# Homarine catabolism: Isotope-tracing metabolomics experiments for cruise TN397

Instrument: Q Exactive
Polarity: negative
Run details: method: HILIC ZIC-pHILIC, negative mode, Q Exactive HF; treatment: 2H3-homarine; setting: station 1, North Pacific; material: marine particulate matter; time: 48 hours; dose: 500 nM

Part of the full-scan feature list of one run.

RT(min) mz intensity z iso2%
2.29 201.0767 1.8e5 - -
2.29 101.0233 1.0e5 - -
2.29 203.0929 1.0e5 - -
2.29 113.0233 9.5e4 - -
2.29 117.0448 8.9e4 - -
2.29 335.1352 8.4e4 - -
2.29 111.0441 8.0e4 - -
2.29 101.0345 7.2e4 - -
2.29 123.9964 4.4e4 - -
2.31 61.1154 2.8e5 - -
2.31 143.0340 1.0e5 - -
2.31 203.0559 4.2e4 - -
2.32 289.0931 3.9e5 - -
2.32 73.0157 1.1e5 - -
2.32 88.9869 9.1e4 - -
2.32 112.0394 6.7e4 - -
2.34 98.9632 2.4e5 - -
2.34 226.9556 4.1e4 - -
2.35 233.0667 3.1e5 - -
2.35 308.0483 1.2e5 - -
2.35 61.0048 1.2e5 - -
2.35 196.9229 7.3e4 - -
2.35 74.9927 6.5e4 - -
2.37 61.0174 4.1e5 - -
2.37 96.9086 9.2e4 - -
2.37 127.0026 5.9e4 - -
2.38 90.9702 7.0e4 - -
2.40 115.0502 4.6e4 - -
2.41 128.0343 5.5e4 - -
2.41 117.9276 4.7e4 - -
2.43 169.0975 1.8e5 - -
2.44 157.0113 5.3e4 - -
2.46 94.0399 8.8e4 - -
2.46 215.0095 6.0e4 - -
2.46 72.9919 4.7e4 - -
2.47 109.0509 5.9e4 - -
2.47 123.9978 4.2e4 - -
2.49 68.0242 7.4e4 - -
2.49 239.1128 5.4e4 - -
2.50 61.9864 9.7e4 - -
2.52 61.0271 1.0e5 - -
2.52 150.0300 5.5e4 - -
2.54 164.0457 5.5e4 - -
2.54 158.0157 4.7e4 - -
2.55 154.9977 7.4e4 - -
2.58 139.0504 6.6e4 - -
2.58 115.0057 4.0e4 - -
2.60 111.0441 5.3e4 - -
2.60 95.9750 5.1e4 - -
2.63 187.0732 6.6e4 - -
2.63 117.0192 6.3e4 - -
2.63 96.0444 5.4e4 - -
2.63 176.0572 5.2e4 - -
2.63 164.0652 4.4e4 - -
2.63 222.9701 4.1e4 - -
2.64 61.0041 9.3e4 - -
2.64 206.0464 5.7e4 - -
2.64 157.0862 4.3e4 - -
2.66 213.0735 9.7e4 - -
2.66 117.0546 5.0e4 - -
2.66 126.0299 4.4e4 - -
2.67 169.0513 6.1e4 - -
2.67 123.9011 4.7e4 - -
2.69 113.0233 5.5e4 - -
2.70 116.9334 1.8e5 - -
2.70 337.9063 1.5e5 - -
2.70 226.9508 4.5e4 - -
2.72 114.9352 3.1e5 - -
2.72 82.9598 8.2e4 - -
2.72 99.0077 5.3e4 - -
2.73 139.9373 4.5e4 - -
2.73 96.9837 4.3e4 - -
2.75 122.0349 3.6e5 - -
2.75 78.9177 5.4e4 - -
2.76 117.0196 8.5e4 - -
2.76 196.0625 5.7e4 - -
2.78 206.0466 4.4e4 - -
2.81 137.0710 5.4e4 - -
2.81 100.0029 5.4e4 - -
2.81 61.0110 5.2e4 - -
2.81 90.9702 4.4e4 - -
2.81 172.0701 4.1e4 - -
2.83 114.9352 1.4e5 - -
2.83 174.0666 7.4e4 - -
2.84 122.0349 4.4e5 - -
2.84 108.0556 2.8e5 - -
2.84 134.0714 2.3e5 - -
2.84 189.0776 1.9e5 - -
2.84 95.0603 1.2e5 - -
2.84 164.0458 8.9e4 - -
2.84 125.0711 8.3e4 - -
2.84 204.0886 8.2e4 - -
2.84 93.0447 8.0e4 - -
2.84 94.0035 7.2e4 - -
2.84 112.0506 7.1e4 - -
2.84 179.0568 5.3e4 - -
2.84 80.0242 5.2e4 - -
2.84 93.0195 5.1e4 - -
2.84 178.0727 4.9e4 - -
2.84 178.0615 4.1e4 - -
2.84 119.0434 4.1e4 - -
2.86 76.9868 4.2e5 - -
2.86 137.9396 2.3e5 - -
2.86 104.0243 1.3e5 - -
2.86 133.9908 6.2e4 - -
2.87 72.9919 7.9e4 - -
2.87 119.0353 6.7e4 - -
2.87 134.0462 6.3e4 - -
2.87 223.0733 4.8e4 - -
2.89 117.0195 7.0e4 - -
2.90 61.0271 9.5e4 - -
2.90 473.2830 4.2e4 - -
2.92 149.0541 4.1e4 - -
2.92 113.0233 4.0e4 - -
2.93 96.9837 4.7e4 - -
2.93 131.0434 4.5e4 - -
2.95 210.0783 8.7e4 - -
2.95 88.0393 6.7e4 - -
2.95 99.0076 6.4e4 - -
2.95 107.0603 5.9e4 - -
2.96 100.0029 5.1e4 - -
2.96 124.0014 4.2e4 - -
2.96 115.0057 4.1e4 - -
2.98 61.0270 1.1e5 - -
2.98 121.0590 6.5e4 - -
2.98 176.0571 5.4e4 - -
2.98 218.1045 4.8e4 - -
2.98 112.0142 3.9e4 - -
2.99 221.1544 5.5e4 - -
3.01 239.1127 4.0e4 - -
3.04 211.9115 4.6e4 - -
3.05 213.0892 1.1e5 - -
3.05 171.1383 6.8e4 - -
3.05 82.9598 5.3e4 - -
3.05 129.0184 4.6e4 - -
3.08 125.0346 3.0e5 - -
3.08 72.9918 8.4e4 - -
3.08 112.0393 8.2e4 - -
3.08 110.0236 7.2e4 - -
3.08 68.0242 6.9e4 - -
3.08 179.0568 5.2e4 - -
3.08 126.0299 5.0e4 - -
3.08 150.0300 4.4e4 - -
3.08 151.0392 4.3e4 - -
3.10 95.9750 5.9e4 - -
3.10 227.1048 5.4e4 - -
3.10 99.0440 4.0e4 - -
3.13 196.0624 5.5e4 - -
3.13 243.0178 4.8e4 - -
3.15 139.9372 6.3e4 - -
3.15 149.0540 5.2e4 - -
3.15 148.0701 4.5e4 - -
3.16 137.9396 2.6e5 - -
3.18 199.1700 6.6e4 - -
3.18 101.0345 5.7e4 - -
3.19 96.0192 4.7e4 - -
3.21 114.9352 1.2e5 - -
3.21 228.0697 5.9e4 - -
3.21 144.9745 4.7e4 - -
3.22 87.0188 6.6e4 - -
3.22 238.1276 4.8e4 - -
3.24 61.1155 2.6e5 - -
3.24 117.0190 8.9e4 - -
3.24 123.0189 8.3e4 - -
3.24 158.0715 8.1e4 - -
3.24 159.0301 5.9e4 - -
3.25 150.0300 6.7e4 - -
3.25 228.0887 5.7e4 - -
3.25 227.2016 4.4e4 - -
3.25 193.0725 4.1e4 - -
3.27 61.0044 6.2e4 - -
3.28 173.0454 1.3e5 - -
3.30 98.9548 3.2e5 - -
3.30 233.0667 2.0e5 - -
3.30 214.0806 8.9e4 - -
3.30 119.0353 7.8e4 - -
3.30 473.2825 5.4e4 - -
3.30 243.0180 5.2e4 - -
3.31 99.0552 5.0e4 - -
3.31 211.9119 4.7e4 - -
3.33 61.0360 1.2e5 - -
3.33 289.0932 8.8e4 - -
3.33 149.0824 6.8e4 - -
3.34 158.9337 4.3e4 - -
3.36 122.0349 4.0e5 - -
3.36 61.0020 2.3e5 - -
3.36 76.0028 1.2e5 - -
3.36 146.0463 8.4e4 - -
3.36 176.0823 8.2e4 - -
3.36 211.0734 7.3e4 - -
3.36 94.0035 7.2e4 - -
3.37 114.9350 1.0e5 - -
3.37 109.9409 5.9e4 - -
3.39 116.9275 2.9e5 - -
3.39 192.9129 3.9e4 - -
3.42 98.9548 3.2e5 - -
3.42 143.0351 7.3e4 - -
3.42 147.0555 5.9e4 - -
3.42 78.9177 5.2e4 - -
3.42 176.0935 4.7e4 - -
